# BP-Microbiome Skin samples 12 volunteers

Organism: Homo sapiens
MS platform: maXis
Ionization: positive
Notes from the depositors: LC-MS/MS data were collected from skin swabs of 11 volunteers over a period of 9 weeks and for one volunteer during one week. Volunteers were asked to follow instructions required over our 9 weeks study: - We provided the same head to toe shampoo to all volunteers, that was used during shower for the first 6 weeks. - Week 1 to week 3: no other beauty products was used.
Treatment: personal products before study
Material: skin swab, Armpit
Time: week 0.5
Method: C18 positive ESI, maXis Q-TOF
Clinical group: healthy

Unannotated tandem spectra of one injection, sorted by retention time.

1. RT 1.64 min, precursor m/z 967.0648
moz = [922.0067, 923.0168, 832.5444, 924.6965, 559.8910, 922.9977, 846.5471, 677.9730, 834.8347, 844.5123]
intensity = [100, 62, 35, 26, 24, 22, 21, 20, 19, 19]

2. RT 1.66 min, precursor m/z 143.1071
moz = [143.1089, 84.9588, 111.0375, 106.9594, 118.9583, 124.9535, 97.1006, 107.0827, 125.0956, 85.0670]
intensity = [100, 61, 61, 56, 53, 49, 48, 48, 47, 45]

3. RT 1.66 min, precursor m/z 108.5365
moz = [98.5122, 97.5125, 96.0106, 105.0191, 89.0117, 98.6208]
intensity = [100, 73, 69, 62, 38, 22]

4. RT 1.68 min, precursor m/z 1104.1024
moz = [183.0980, 622.6719, 181.0819, 187.0694, 184.1046, 894.9740, 1039.9326, 944.9796, 1058.5034, 942.9518]
intensity = [100, 38, 31, 29, 29, 26, 26, 25, 25, 24]

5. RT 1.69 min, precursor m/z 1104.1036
moz = [183.0997, 184.0999, 129.0553, 943.9939, 598.4946, 1040.9448, 489.4905, 793.9233, 1014.8837, 185.1140]
intensity = [100, 26, 22, 19, 17, 17, 15, 14, 14, 14]

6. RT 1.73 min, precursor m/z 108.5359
moz = [98.5103, 90.9444, 96.0086, 98.6345, 101.6183, 98.6661]
intensity = [100, 52, 45, 18, 15, 14]

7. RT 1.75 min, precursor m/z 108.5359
moz = [98.5114, 98.0136, 97.5113, 90.9444]
intensity = [100, 52, 46, 27]

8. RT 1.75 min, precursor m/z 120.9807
moz = [88.0241, 111.0248, 119.0167, 97.0241, 102.9694]
intensity = [100, 92, 79, 50, 44]

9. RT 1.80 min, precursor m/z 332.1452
moz = [149.0571, 105.0333, 297.0750, 136.0701, 273.0812, 316.8698, 91.9787, 165.1668, 250.9472, 313.2144]
intensity = [100, 34, 33, 29, 29, 29, 27, 27, 26, 16]

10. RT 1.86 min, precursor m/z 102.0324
moz = [97.0319, 91.0259]
intensity = [100, 65]

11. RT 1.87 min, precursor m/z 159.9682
moz = [159.9713, 95.0874, 143.9994, 125.9731, 100.9380, 96.9732, 142.9659, 141.9551]
intensity = [100, 43, 43, 39, 37, 33, 28, 18]

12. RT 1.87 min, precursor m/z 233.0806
moz = [233.0800, 199.1033, 192.9440]
intensity = [100, 38, 35]

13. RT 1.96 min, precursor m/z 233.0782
moz = [233.0805, 187.0666, 178.9480, 107.0847, 191.1343, 213.9629, 217.1150, 193.1238, 187.9649]
intensity = [100, 49, 42, 41, 41, 41, 36, 18, 9]

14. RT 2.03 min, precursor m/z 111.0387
moz = [99.0136, 88.0016, 97.0320, 92.9441, 87.0012]
intensity = [100, 90, 73, 65, 26]

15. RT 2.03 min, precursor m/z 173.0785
moz = [173.0768, 114.0872, 139.0803, 151.0130]
intensity = [100, 43, 41, 37]

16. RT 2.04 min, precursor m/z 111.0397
moz = [87.0025, 88.0222, 91.0261, 99.0166, 97.0272, 105.0130, 111.0376, 100.0335, 96.0126, 98.9706]
intensity = [100, 94, 62, 60, 54, 54, 51, 47, 37, 15]

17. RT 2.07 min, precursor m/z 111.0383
moz = [79.0160, 111.0396, 87.0049]
intensity = [100, 100, 98]

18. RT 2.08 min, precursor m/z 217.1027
moz = [127.0734, 183.1017, 217.1035, 189.0732, 141.0898, 194.9903, 184.1093, 123.0805, 203.0359, 201.1115]
intensity = [100, 75, 71, 52, 44, 37, 36, 34, 34, 32]

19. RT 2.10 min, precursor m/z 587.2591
moz = [587.2607, 310.1034, 219.0761, 185.0193, 183.0430, 297.1438, 329.1168, 373.1062, 450.1791, 313.1179]
intensity = [100, 80, 80, 78, 71, 62, 59, 59, 52, 51]

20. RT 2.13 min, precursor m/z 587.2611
moz = [313.1155, 587.2615, 248.0428, 501.0239, 201.0557, 259.1156, 251.0733, 451.1881, 258.0772, 314.1193]
intensity = [100, 86, 26, 25, 25, 24, 23, 22, 22, 22]

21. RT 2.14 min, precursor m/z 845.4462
moz = [297.1450, 298.1484, 572.2935, 571.2957, 275.1597, 279.1337, 587.2530, 280.1106, 276.1714, 297.2018]
intensity = [100, 18, 15, 13, 10, 10, 9, 8, 6, 6]

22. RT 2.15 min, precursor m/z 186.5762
moz = [175.0683, 165.0391, 166.0621, 162.9135, 184.0708, 153.0598, 113.0280, 177.9866, 175.0338, 157.0725]
intensity = [100, 65, 62, 62, 61, 54, 49, 47, 45, 44]

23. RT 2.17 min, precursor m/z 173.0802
moz = [173.0774, 156.1147, 107.0909, 154.9693, 155.0707]
intensity = [100, 54, 50, 37, 31]

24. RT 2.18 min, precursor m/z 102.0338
moz = [88.0226, 97.0222, 79.0176]
intensity = [100, 44, 38]

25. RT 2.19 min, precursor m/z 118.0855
moz = [118.0883, 103.1006]
intensity = [100, 23]

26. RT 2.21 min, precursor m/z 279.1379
moz = [162.0194, 262.1099, 105.0658, 144.0117, 205.0917, 83.0873, 133.0675, 149.0260, 116.0383, 180.0318]
intensity = [100, 51, 34, 27, 24, 23, 20, 19, 19, 19]

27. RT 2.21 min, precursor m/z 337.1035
moz = [337.1012, 261.9133, 335.0941, 101.0619, 280.0102, 191.1726, 225.0539, 308.9157, 277.8454, 335.1632]
intensity = [100, 34, 34, 29, 26, 24, 23, 23, 22, 19]

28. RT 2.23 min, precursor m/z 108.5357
moz = [87.0030, 98.9072, 90.9463]
intensity = [100, 44, 31]

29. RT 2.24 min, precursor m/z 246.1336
moz = [246.1314, 132.0262, 209.1544, 156.0998, 133.0309, 200.1288, 88.0427, 120.8367, 104.0313, 154.1265]
intensity = [100, 93, 68, 55, 52, 50, 41, 38, 32, 20]

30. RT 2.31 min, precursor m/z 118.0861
moz = [118.0866, 110.3159]
intensity = [100, 42]

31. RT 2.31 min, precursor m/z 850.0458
moz = [808.0131, 770.4172, 236.9699, 675.9727, 352.9648, 319.9347, 413.0748, 812.9347, 261.0551, 807.1353]
intensity = [100, 44, 42, 42, 38, 37, 36, 36, 36, 32]

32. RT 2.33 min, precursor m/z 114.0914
moz = [114.0903, 96.7835]
intensity = [100, 42]

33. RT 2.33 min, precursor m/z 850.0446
moz = [807.9952, 706.5187, 850.0471, 267.9643, 543.9515, 751.0952, 320.9169, 116.0662, 563.9576, 594.9980]
intensity = [100, 41, 38, 37, 34, 33, 29, 28, 28, 28]

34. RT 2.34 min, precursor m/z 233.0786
moz = [233.0788, 111.1170, 215.1597, 197.0443, 123.0782, 217.1471, 211.0100, 158.0856, 84.9551]
intensity = [100, 61, 51, 50, 48, 46, 41, 39, 30]

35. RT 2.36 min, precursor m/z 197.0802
moz = [197.0773, 139.0382, 179.0677, 166.0623, 163.1039, 129.0712, 151.0399, 171.9181]
intensity = [100, 56, 42, 32, 30, 30, 26, 11]

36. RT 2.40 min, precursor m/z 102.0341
moz = [79.0159, 97.0297, 88.0197]
intensity = [100, 61, 35]

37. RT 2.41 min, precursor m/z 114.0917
moz = [114.0894, 114.3464]
intensity = [100, 18]

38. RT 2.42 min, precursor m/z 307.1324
moz = [162.0263, 179.0503, 270.2342, 264.3160, 280.9361, 88.0204, 235.0156, 116.0149, 290.1739, 214.0852]
intensity = [100, 48, 39, 35, 32, 27, 27, 26, 24, 22]

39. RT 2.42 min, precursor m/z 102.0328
moz = [79.0153, 88.0229]
intensity = [100, 93]

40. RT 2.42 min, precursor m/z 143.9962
moz = [111.0375, 104.9153, 108.9173, 120.0492, 107.9691]
intensity = [100, 81, 79, 55, 44]

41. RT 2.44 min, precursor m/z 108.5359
moz = [87.0019, 98.5130, 97.5124]
intensity = [100, 81, 55]

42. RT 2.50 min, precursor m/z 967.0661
moz = [922.0059, 320.9135, 789.9795, 283.1494, 351.0666, 567.1536, 662.1188, 368.1578, 849.8413, 923.0048]
intensity = [100, 48, 48, 46, 44, 44, 42, 39, 38, 36]

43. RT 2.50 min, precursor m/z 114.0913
moz = [114.0914, 113.0196, 114.4761]
intensity = [100, 23, 5]

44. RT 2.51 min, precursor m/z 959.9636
moz = [959.9556, 773.9196, 558.1235, 137.0575, 651.1511, 553.1330, 291.0773, 409.1772, 925.2887, 575.1588]
intensity = [100, 50, 50, 47, 45, 41, 36, 36, 36, 35]

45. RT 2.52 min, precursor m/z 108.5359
moz = [98.5132, 99.5310, 99.0140, 92.2000, 99.1684, 103.3248, 98.8697, 102.2566]
intensity = [100, 49, 39, 33, 19, 15, 13, 7]

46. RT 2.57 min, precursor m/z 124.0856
moz = [124.0866, 100.0322, 107.0600, 97.0065]
intensity = [100, 95, 83, 73]

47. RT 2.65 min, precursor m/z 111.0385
moz = [99.0140, 107.0230, 99.8545, 99.9777]
intensity = [100, 88, 25, 23]

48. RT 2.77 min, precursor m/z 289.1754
moz = [130.0504, 147.0779, 254.1426, 271.1624, 116.0148, 245.0975, 217.1530, 125.0937, 143.1254, 271.2218]
intensity = [100, 68, 52, 41, 32, 32, 29, 28, 27, 25]

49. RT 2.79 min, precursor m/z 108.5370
moz = [98.5131, 98.0175, 87.0049, 78.7863]
intensity = [100, 55, 52, 45]

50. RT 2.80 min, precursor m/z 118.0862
moz = [118.0879]
intensity = [100]

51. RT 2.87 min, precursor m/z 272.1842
moz = [213.1060, 219.1321, 144.1094, 214.1201, 85.0248, 156.0974, 254.2364, 235.1283, 165.1235, 225.8572]
intensity = [100, 93, 89, 82, 73, 69, 62, 48, 47, 47]

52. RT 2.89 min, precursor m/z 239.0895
moz = [239.0887, 192.1057, 221.1140, 194.2055, 167.0629, 178.1219, 214.0211, 163.1242, 99.1169, 223.1228]
intensity = [100, 34, 34, 31, 30, 30, 29, 27, 25, 24]

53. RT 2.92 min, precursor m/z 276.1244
moz = [111.0806, 246.0978, 111.0207, 155.1029, 262.1065, 221.0426, 85.0504, 160.0262, 270.0967, 87.0475]
intensity = [100, 33, 19, 17, 16, 15, 14, 14, 13, 12]

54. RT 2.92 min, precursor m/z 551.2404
moz = [287.1258, 279.1242, 228.0900, 379.1886, 441.1732, 251.8961, 286.9487, 269.1152, 337.1401, 287.1676]
intensity = [100, 98, 75, 69, 58, 58, 57, 55, 54, 53]

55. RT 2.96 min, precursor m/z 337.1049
moz = [337.1039, 307.1293, 128.0680, 305.1119, 209.0680, 296.9172, 157.1147, 258.8882, 304.0468, 134.0991]
intensity = [100, 56, 46, 44, 44, 41, 37, 35, 35, 33]

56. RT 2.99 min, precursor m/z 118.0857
moz = [118.0851, 118.1140, 117.9801]
intensity = [100, 32, 30]

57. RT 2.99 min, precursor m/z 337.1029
moz = [337.1047, 127.1136, 250.0881, 170.0878, 199.0584, 335.2214, 335.1777, 307.1467, 236.1167, 222.8584]
intensity = [100, 39, 38, 34, 32, 32, 28, 27, 19, 15]

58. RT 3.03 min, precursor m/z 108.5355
moz = [98.5101, 99.9618, 94.0242]
intensity = [100, 38, 5]

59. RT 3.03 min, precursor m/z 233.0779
moz = [217.1044, 233.0790, 189.0839, 162.0240, 111.1149, 173.0327, 207.0723, 218.1207, 225.2091, 189.1632]
intensity = [100, 72, 60, 56, 32, 32, 30, 24, 18, 5]

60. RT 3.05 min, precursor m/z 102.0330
moz = [88.0240, 97.0281, 93.9607, 85.0614, 76.8904]
intensity = [100, 65, 38, 36, 12]
